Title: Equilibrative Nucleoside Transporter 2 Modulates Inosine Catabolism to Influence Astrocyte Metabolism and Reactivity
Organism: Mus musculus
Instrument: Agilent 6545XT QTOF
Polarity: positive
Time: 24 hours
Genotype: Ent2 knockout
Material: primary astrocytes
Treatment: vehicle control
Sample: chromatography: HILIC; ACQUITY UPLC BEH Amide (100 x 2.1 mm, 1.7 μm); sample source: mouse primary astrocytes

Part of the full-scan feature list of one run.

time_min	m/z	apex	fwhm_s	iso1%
7.74	830.754	6.4e2	3	-
7.74	830.588	5.2e2	3	-
7.74	251.982	3.7e2	13	-
7.74	84.045	3.6e2	10	-
7.74	623.195	3.1e2	3	-
7.74	375.098	2.7e2	14	-
7.75	712.219	8.4e2	4	-
7.75	712.651	6.4e2	3	-
7.75	152.070	3.8e2	8	-
7.75	165.054	3.0e2	4	-
7.75	123.055	3.0e2	5	-
7.76	132.076	3.9e2	6	-
7.79	121.065	2.7e2	4	-
7.80	129.102	3.5e2	5	-
7.81	100.076	2.9e2	8	-
7.82	142.142	2.8e2	4	-
7.83	152.070	4.1e2	30	-
7.83	182.081	2.6e2	6	-
7.84	124.077	3.0e2	3	-
7.87	112.076	3.5e2	16	-
7.88	111.080	5.4e2	53	-
7.88	73.085	3.7e2	17	-
7.89	132.076	2.7e2	10	-
7.90	183.102	3.9e2	12	-
7.90	116.071	5.0e2	87	-
7.90	123.056	3.2e2	4	-
7.91	101.060	3.6e2	28	-
7.94	250.987	3.7e2	83	-
7.94	427.377	2.9e2	7	-
7.97	100.076	3.3e2	8	-
7.98	170.118	3.1e2	8	-
7.98	425.362	3.0e2	2	-
8.00	153.138	3.4e2	3	-
8.00	165.055	2.8e2	3	-
8.01	714.894	1.1e3	4	-
8.01	156.139	4.2e2	12	-
8.02	955.299	5.7e2	21	-
8.02	1074.459	3.8e2	4	-
8.03	714.644	1.3e3	21	-
8.03	779.976	7.8e2	15	-
8.03	1071.961	4.4e2	10	-
8.03	138.952	2.5e2	3	-
8.04	781.611	6.0e2	22	-
8.04	112.076	4.2e2	3	-
8.04	857.871	3.7e2	18	-
8.05	954.742	3.3e2	5	-
8.05	182.081	3.0e2	10	-
8.06	153.138	3.2e2	4	-
8.07	955.187	6.9e2	17	-
8.07	781.883	2.9e2	5	-
8.08	779.885	1.1e3	17	-
8.08	857.270	7.7e2	21	-
8.08	1071.587	7.4e2	23	-
8.08	857.171	6.8e2	12	-
8.08	781.701	5.2e2	15	-
8.08	73.085	4.2e2	6	-
8.08	715.061	4.1e2	9	-
8.08	427.376	2.9e2	5	-
8.09	714.727	1.3e3	21	-
8.09	952.299	1.2e3	18	157
8.09	857.471	1.1e3	23	-
8.09	129.102	4.0e2	5	-
8.09	100.076	4.0e2	17	-
8.09	79.054	3.7e2	20	-
8.10	857.371	1.1e3	21	-
8.10	714.478	6.9e2	13	-
8.10	659.750	4.6e2	5	-
8.10	781.334	4.1e2	5	-
8.10	115.076	3.2e2	6	-
8.11	779.338	1.3e3	18	-
8.11	952.968	1.0e3	14	-
8.11	1071.210	4.0e2	17	168
8.11	128.070	3.7e2	9	-
8.12	857.772	6.6e2	20	-
8.12	954.853	6.3e2	24	-
8.12	1071.335	5.7e2	22	104
8.12	955.409	5.0e2	13	-
8.12	130.142	4.5e2	15	-
8.12	859.567	4.1e2	4	-
8.12	716.561	3.3e2	7	-
8.13	716.476	5.2e2	13	-
8.14	714.560	1.0e3	19	-
8.14	953.079	8.1e2	17	-
8.14	954.964	7.6e2	21	-
8.14	781.791	5.5e2	8	-
8.14	156.139	3.3e2	6	-
8.14	119.087	3.1e2	13	-
8.15	124.086	2.8e2	5	-
8.15	857.571	1.1e3	12	-
8.15	857.672	7.5e2	24	-
8.15	1071.460	7.1e2	21	-
8.15	910.275	3.9e2	6	-
8.16	954.743	4.0e2	5	198
8.16	1074.460	3.3e2	4	-
8.17	781.519	5.9e2	10	-
8.17	952.187	5.8e2	22	67
8.17	859.469	2.9e2	6	-
8.17	413.264	2.8e2	15	-
8.18	714.811	1.1e3	18	-
8.18	780.066	4.0e2	18	-
8.18	910.164	3.9e2	6	-
8.18	421.328	3.8e2	81	-
8.19	819.046	4.1e2	5	-
8.20	909.718	4.0e2	6	190
8.20	779.247	6.0e2	21	-
8.20	909.942	4.9e2	10	-
8.20	859.771	3.1e2	5	-
8.20	153.138	3.0e2	4	-
8.20	425.362	2.9e2	8	-
8.21	84.045	4.6e2	31	-
8.21	55.054	4.5e2	16	-
8.21	147.169	3.7e2	17	-
8.21	124.076	3.5e2	23	-
8.21	156.140	3.3e2	3	-
8.21	202.106	2.8e2	3	-
8.22	714.978	6.5e2	26	-
8.22	315.239	4.3e2	14	-
8.22	251.982	2.8e2	4	-
8.23	909.829	5.2e2	7	-
8.24	225.132	7.0e2	250	-
8.24	107.086	3.6e2	31	-
8.24	781.791	3.5e2	3	-
8.24	99.099	3.1e2	3	-
8.25	142.122	3.2e2	5	-
8.25	320.873	3.0e2	5	-
8.25	205.035	4.2e2	10	-
8.29	781.702	3.0e2	3	-
8.29	95.060	2.8e2	3	-
8.30	121.040	2.6e2	5	-
8.30	115.076	4.0e2	17	-
8.31	153.091	3.9e2	13	-
8.31	235.060	2.9e2	3	-
8.32	112.076	4.3e2	25	-
8.32	165.054	2.6e2	5	-
8.33	122.096	4.7e2	69	-
8.33	73.085	3.6e2	19	-
8.33	195.123	3.4e2	24	-
8.34	139.095	2.9e2	6	-
8.35	992.221	7.8e2	14	-
8.35	991.921	6.2e2	17	-
8.35	901.747	6.2e2	19	-
8.35	708.947	4.0e2	10	-
8.35	375.098	2.9e2	9	-
8.35	661.684	6.3e2	10	-
8.35	991.819	5.6e2	15	106
8.35	763.326	5.5e2	10	-
8.35	708.875	4.6e2	7	-
8.35	826.686	4.3e2	16	-
8.35	183.102	2.6e2	3	-
8.36	95.060	2.8e2	7	-
8.37	826.768	6.4e2	10	-
8.37	763.402	4.2e2	13	-
8.37	708.800	2.8e2	3	-
8.38	826.853	6.4e2	7	-
8.38	902.384	3.9e2	6	-
8.38	447.344	2.6e2	2	-
8.39	195.138	3.1e2	14	-
8.39	320.874	2.5e2	4	-
8.40	902.111	1.0e3	15	-
8.40	902.204	6.9e2	16	-
8.40	826.937	6.8e2	12	-
8.40	763.247	4.7e2	7	-
8.40	425.363	3.1e2	4	-
8.40	992.022	8.5e2	14	-
8.40	992.421	5.0e2	16	-
8.40	1102.244	3.2e2	7	-
8.40	904.020	2.7e2	5	-
8.41	901.929	8.7e2	10	-
8.41	901.838	7.9e2	17	-
8.41	109.065	4.0e2	5	-
8.41	100.076	4.0e2	10	-
8.41	119.087	3.3e2	7	-
8.42	123.117	2.7e2	3	-
8.43	661.751	3.0e2	4	-
8.44	902.021	8.8e2	13	-
8.44	661.818	3.9e2	7	-
8.45	827.102	5.6e2	13	-
8.45	827.185	3.7e2	8	-
8.45	992.121	8.6e2	14	-
8.45	107.086	3.7e2	4	-
8.45	130.142	3.3e2	12	-
8.46	55.054	3.2e2	9	-
8.46	121.040	3.1e2	6	-
8.47	902.295	4.3e2	22	-
8.47	108.044	3.4e2	6	-
8.48	763.556	5.3e2	3	-
8.48	1102.131	3.3e2	8	-
8.49	79.054	3.5e2	21	-
8.50	425.362	3.4e2	3	-
8.50	123.117	3.0e2	3	-
8.52	827.018	4.9e2	18	-
8.52	375.097	3.1e2	4	-
8.54	147.169	4.4e2	7	-
8.54	195.122	2.9e2	5	-
8.54	156.961	2.8e2	4	-
8.55	137.097	3.3e2	3	-
8.55	111.044	2.6e2	2	-
8.55	123.055	3.5e2	5	-
8.56	115.076	3.1e2	4	-
8.57	251.982	3.6e2	3	-
